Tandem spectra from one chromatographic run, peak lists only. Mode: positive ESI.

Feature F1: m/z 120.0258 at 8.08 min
85.045 | 668; 92.050 | 847; 100.856 | 588; 102.092 | 9999

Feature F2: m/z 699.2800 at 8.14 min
86.097 | 51; 124.938 | 4118; 142.948 | 94; 178.913 | 51; 187.938 | 54; 194.979 | 486; 224.990 | 96; 312.937 | 54; 331.104 | 2125; 336.996 | 61; 361.156 | 53; 393.061 | 221; 399.134 | 176; 401.146 | 1293; 413.148 | 267; 431.156 | 470; 439.341 | 88; 599.232 | 67; 683.254 | 62; 699.279 | 9999

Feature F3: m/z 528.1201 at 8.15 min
114.855 | 320; 131.001 | 741; 132.996 | 499; 140.985 | 648; 143.000 | 1455; 144.996 | 812; 153.993 | 421; 155.000 | 617; 157.016 | 429; 159.012 | 499; 162.968 | 411; 167.002 | 517; 169.016 | 593; 170.995 | 512; 171.011 | 401; 171.031 | 371; 174.990 | 817; 176.985 | 1132; 185.010 | 604; 189.006 | 2873; 191.001 | 1987; 201.022 | 608; 225.042 | 496; 227.038 | 521; 229.036 | 494; 337.167 | 9999; 339.163 | 9843; 403.060 | 362

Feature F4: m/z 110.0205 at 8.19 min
69.045 | 599; 70.883 | 136; 71.941 | 109; 72.938 | 289; 74.998 | 233; 77.999 | 1413; 87.005 | 9999; 90.948 | 253; 93.045 | 213; 96.010 | 1042; 98.014 | 636; 99.014 | 334; 110.020 | 986

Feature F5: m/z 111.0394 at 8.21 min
57.935 | 260; 78.999 | 489; 88.005 | 9999; 97.010 | 5307; 98.962 | 193; 100.011 | 406; 106.015 | 289

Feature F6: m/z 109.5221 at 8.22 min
67.055 | 337; 68.050 | 168; 69.045 | 774; 71.941 | 346; 72.938 | 490; 74.998 | 798; 77.999 | 1286; 82.066 | 126; 84.003 | 147; 86.007 | 342; 87.004 | 9999; 89.009 | 632; 90.948 | 299; 93.045 | 366; 96.010 | 1125; 98.014 | 2512

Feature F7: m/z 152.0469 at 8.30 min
69.994 | 265; 78.999 | 788; 88.005 | 9145; 97.010 | 3877; 98.962 | 112; 100.015 | 722; 106.015 | 148; 110.072 | 185; 111.021 | 9999; 115.964 | 3359; 116.972 | 554; 120.026 | 414; 124.087 | 156; 133.975 | 1404; 138.980 | 796; 139.989 | 249; 152.047 | 177

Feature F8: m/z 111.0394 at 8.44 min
57.936 | 276; 70.066 | 102; 78.999 | 450; 88.005 | 9999; 97.010 | 6508; 98.962 | 126; 100.011 | 581; 106.015 | 424

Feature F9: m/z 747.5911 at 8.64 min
86.097 | 2873; 91.917 | 355; 99.939 | 405; 115.892 | 352; 125.000 | 1379; 184.073 | 7177; 185.077 | 652; 205.867 | 366; 305.232 | 364; 358.868 | 348; 747.591 | 9999

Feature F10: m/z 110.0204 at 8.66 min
55.935 | 101; 68.050 | 108; 69.045 | 1601; 72.938 | 532; 74.998 | 324; 77.999 | 1250; 82.066 | 114; 83.061 | 119; 87.005 | 9999; 89.009 | 109; 90.948 | 270; 93.045 | 292; 96.010 | 1354; 98.014 | 670; 99.014 | 482; 110.020 | 1874

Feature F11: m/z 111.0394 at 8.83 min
57.936 | 126; 70.066 | 272; 78.999 | 344; 88.005 | 9999; 97.010 | 5048; 100.011 | 581; 106.015 | 329

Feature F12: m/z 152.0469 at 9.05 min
69.994 | 173; 70.082 | 110; 78.999 | 765; 88.005 | 8608; 97.010 | 3584; 98.962 | 117; 100.015 | 687; 106.015 | 151; 109.020 | 121; 110.072 | 399; 111.020 | 9999; 115.964 | 2951; 116.972 | 472; 120.026 | 509; 124.087 | 162; 133.975 | 1252; 138.980 | 757; 139.988 | 267; 152.046 | 126

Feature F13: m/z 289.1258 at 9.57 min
72.980 | 160; 119.958 | 165; 124.087 | 1699; 166.097 | 1941; 184.890 | 280; 214.875 | 208; 237.894 | 259; 241.786 | 182; 265.887 | 425; 289.126 | 9999

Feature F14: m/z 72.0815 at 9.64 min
53.039 | 106; 54.035 | 86; 55.019 | 171; 55.055 | 3042; 56.050 | 185; 57.058 | 1126; 72.081 | 9999

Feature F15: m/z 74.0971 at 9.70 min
56.050 | 1051; 57.034 | 103; 57.071 | 167; 74.097 | 9999

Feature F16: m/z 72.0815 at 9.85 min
53.039 | 116; 54.035 | 84; 55.019 | 203; 55.055 | 2663; 56.050 | 149; 57.058 | 1014; 70.066 | 76; 72.081 | 9999

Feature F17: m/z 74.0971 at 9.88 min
56.050 | 1025; 57.034 | 93; 57.071 | 165; 74.097 | 9999

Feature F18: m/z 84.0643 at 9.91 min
56.050 | 5722; 57.054 | 9999; 67.030 | 338; 67.055 | 348; 84.064 | 7255

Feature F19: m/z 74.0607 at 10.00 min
56.050 | 2232; 57.034 | 199; 57.071 | 283; 74.061 | 9999

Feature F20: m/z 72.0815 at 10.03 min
53.039 | 89; 54.035 | 87; 55.019 | 234; 55.055 | 2654; 56.050 | 170; 57.058 | 1059; 70.066 | 70; 72.081 | 9999

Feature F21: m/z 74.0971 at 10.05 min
56.050 | 1012; 57.034 | 75; 57.071 | 128; 74.097 | 9999

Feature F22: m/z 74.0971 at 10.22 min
56.050 | 1202; 57.034 | 118; 57.071 | 93; 74.097 | 9999

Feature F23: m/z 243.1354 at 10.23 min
56.050 | 329; 68.050 | 306; 92.050 | 310; 95.061 | 281; 96.045 | 248; 106.951 | 410; 109.077 | 325; 120.056 | 1448; 121.064 | 638; 134.071 | 337; 149.082 | 326; 161.082 | 9999; 163.098 | 366; 174.078 | 328; 175.097 | 307; 179.093 | 2334; 185.082 | 352; 201.113 | 278; 202.109 | 8163; 215.219 | 280; 220.119 | 5620; 243.138 | 6064

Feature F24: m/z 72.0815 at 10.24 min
53.039 | 98; 54.035 | 86; 55.019 | 257; 55.055 | 2629; 56.050 | 169; 57.058 | 1004; 70.066 | 78; 72.081 | 9999

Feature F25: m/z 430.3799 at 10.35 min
57.071 | 338; 67.055 | 276; 90.977 | 405; 109.101 | 413; 119.086 | 188; 121.065 | 759; 135.080 | 151; 136.088 | 1265; 137.096 | 1147; 149.096 | 298; 164.083 | 3381; 165.091 | 9999; 166.095 | 217; 177.091 | 198; 205.122 | 747; 226.952 | 284; 311.294 | 882; 430.380 | 8695

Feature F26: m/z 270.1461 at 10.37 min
52.040 | 805; 110.966 | 782; 117.916 | 773; 122.071 | 869; 148.075 | 1106; 163.097 | 902; 173.082 | 1081; 188.094 | 1498; 202.108 | 1062; 270.146 | 9999

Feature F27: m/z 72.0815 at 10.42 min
53.039 | 103; 54.035 | 74; 55.019 | 352; 55.055 | 2920; 56.050 | 159; 57.058 | 1087; 70.066 | 81; 72.081 | 9999

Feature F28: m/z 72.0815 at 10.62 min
53.039 | 110; 54.035 | 61; 55.019 | 292; 55.055 | 2536; 56.050 | 160; 57.058 | 1039; 70.066 | 94; 72.081 | 9999

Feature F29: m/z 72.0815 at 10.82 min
53.039 | 102; 54.035 | 88; 55.019 | 377; 55.055 | 2685; 56.050 | 163; 57.058 | 1141; 70.066 | 86; 72.081 | 9999

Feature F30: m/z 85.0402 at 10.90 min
56.050 | 713; 57.045 | 1066; 58.066 | 4903; 68.050 | 9999; 85.040 | 7014

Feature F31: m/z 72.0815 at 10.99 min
53.039 | 108; 54.035 | 65; 55.019 | 379; 55.055 | 2695; 56.050 | 171; 57.058 | 1080; 70.066 | 83; 72.081 | 9999

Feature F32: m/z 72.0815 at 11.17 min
53.039 | 111; 54.035 | 76; 55.019 | 413; 55.055 | 2654; 56.050 | 190; 57.058 | 1047; 70.066 | 114; 72.081 | 9999

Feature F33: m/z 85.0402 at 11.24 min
56.050 | 738; 57.046 | 662; 58.066 | 7404; 68.050 | 9999; 85.040 | 8924

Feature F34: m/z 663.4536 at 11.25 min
55.055 | 155; 57.071 | 4338; 91.055 | 586; 105.070 | 133; 142.114 | 142; 147.117 | 641; 153.070 | 152; 233.036 | 333; 251.047 | 1644; 327.078 | 9999; 383.140 | 7055; 394.674 | 140; 439.203 | 7548; 495.265 | 6450; 551.329 | 7231; 574.149 | 144; 607.391 | 5937; 663.457 | 1387

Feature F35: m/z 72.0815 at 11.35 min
53.039 | 82; 54.035 | 61; 55.019 | 413; 55.055 | 2553; 56.050 | 168; 57.058 | 1083; 70.066 | 70; 72.081 | 9999

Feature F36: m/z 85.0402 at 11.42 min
56.050 | 639; 57.045 | 750; 58.066 | 6719; 68.050 | 9999; 85.040 | 7759

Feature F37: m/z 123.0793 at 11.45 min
54.035 | 210; 68.050 | 101; 80.050 | 292; 81.045 | 443; 82.053 | 9999; 95.050 | 661; 95.061 | 209; 96.056 | 205; 96.064 | 223; 96.081 | 286; 106.065 | 262; 123.079 | 1016

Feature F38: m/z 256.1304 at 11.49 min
54.035 | 690; 57.071 | 1283; 67.015 | 675; 70.066 | 953; 81.045 | 755; 83.086 | 774; 87.899 | 728; 88.076 | 1139; 89.060 | 1093; 97.101 | 729; 110.072 | 1577; 119.162 | 738; 120.055 | 1119; 134.071 | 822; 135.067 | 1066; 137.083 | 792; 148.088 | 941; 149.083 | 848; 161.082 | 1165; 173.082 | 1019; 174.077 | 999; 188.093 | 1561; 198.077 | 740; 214.109 | 1448; 215.104 | 1373; 256.133 | 9999

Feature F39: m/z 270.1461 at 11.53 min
56.050 | 1316; 57.071 | 1748; 81.045 | 1292; 105.948 | 941; 107.061 | 1005; 110.072 | 1344; 117.012 | 819; 136.108 | 941; 147.067 | 1691; 174.170 | 954; 190.108 | 1340; 192.071 | 1037; 228.125 | 1128; 229.120 | 2156; 229.236 | 1541; 230.130 | 1289; 270.148 | 9999

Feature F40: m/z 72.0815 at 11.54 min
53.039 | 111; 54.035 | 53; 55.019 | 385; 55.055 | 2634; 56.050 | 168; 57.058 | 1073; 70.066 | 103; 72.081 | 9999

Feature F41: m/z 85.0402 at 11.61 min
56.050 | 673; 57.045 | 551; 58.066 | 6639; 68.050 | 9999; 85.040 | 6968

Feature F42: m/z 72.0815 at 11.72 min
53.039 | 98; 54.035 | 78; 55.019 | 437; 55.055 | 2522; 56.050 | 149; 57.058 | 1059; 70.066 | 104; 72.081 | 9999

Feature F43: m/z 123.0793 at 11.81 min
54.035 | 271; 68.050 | 186; 79.055 | 165; 80.050 | 280; 81.045 | 465; 82.053 | 9999; 95.049 | 599; 95.061 | 276; 96.045 | 144; 96.056 | 181; 96.064 | 185; 96.081 | 171; 106.065 | 231; 123.079 | 1153

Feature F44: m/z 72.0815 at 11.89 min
53.039 | 85; 54.035 | 62; 55.019 | 510; 55.055 | 2600; 56.050 | 178; 57.058 | 1144; 70.066 | 99; 72.081 | 9999

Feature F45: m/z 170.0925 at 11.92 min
56.050 | 441; 58.066 | 151; 59.061 | 803; 60.045 | 151; 65.039 | 131; 69.071 | 175; 70.066 | 128; 72.082 | 236; 82.066 | 99; 83.061 | 1116; 84.045 | 215; 85.040 | 114; 92.050 | 1484; 93.058 | 2215; 97.077 | 376; 98.072 | 536; 99.056 | 112; 99.092 | 226; 100.087 | 119; 111.092 | 181; 124.087 | 2088; 125.071 | 381; 128.144 | 409; 128.951 | 348; 142.097 | 189; 146.962 | 129; 153.069 | 140; 170.096 | 9999

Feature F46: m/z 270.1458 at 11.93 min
52.083 | 684; 56.050 | 745; 57.071 | 729; 67.030 | 884; 81.045 | 1255; 84.869 | 593; 95.061 | 789; 109.076 | 754; 110.071 | 1540; 122.072 | 938; 134.071 | 1110; 135.067 | 729; 136.087 | 1026; 147.067 | 1080; 149.082 | 1384; 161.083 | 938; 187.098 | 1363; 188.093 | 1506; 228.125 | 1217; 229.120 | 1461; 270.146 | 9999

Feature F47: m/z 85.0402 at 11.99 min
56.050 | 879; 57.046 | 1134; 58.066 | 7145; 68.050 | 9999; 85.040 | 9034

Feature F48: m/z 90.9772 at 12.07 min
62.982 | 9999; 70.959 | 8182; 73.085 | 5395; 79.070 | 3423; 90.977 | 7762

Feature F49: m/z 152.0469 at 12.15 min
69.994 | 231; 78.999 | 907; 88.005 | 9721; 91.009 | 127; 97.010 | 2447; 98.962 | 145; 100.015 | 644; 111.020 | 9999; 115.964 | 3264; 116.972 | 517; 133.975 | 1445; 138.980 | 767; 139.988 | 254

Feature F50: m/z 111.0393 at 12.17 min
57.935 | 166; 78.999 | 444; 84.946 | 113; 88.005 | 9999; 97.010 | 5995; 98.962 | 103; 100.012 | 383; 106.015 | 146

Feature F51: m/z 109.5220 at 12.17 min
71.941 | 124; 72.938 | 409; 74.998 | 290; 77.999 | 899; 86.007 | 231; 87.004 | 9999; 90.948 | 120; 96.010 | 1243; 98.014 | 882

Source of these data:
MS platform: Q Exactive
Sample: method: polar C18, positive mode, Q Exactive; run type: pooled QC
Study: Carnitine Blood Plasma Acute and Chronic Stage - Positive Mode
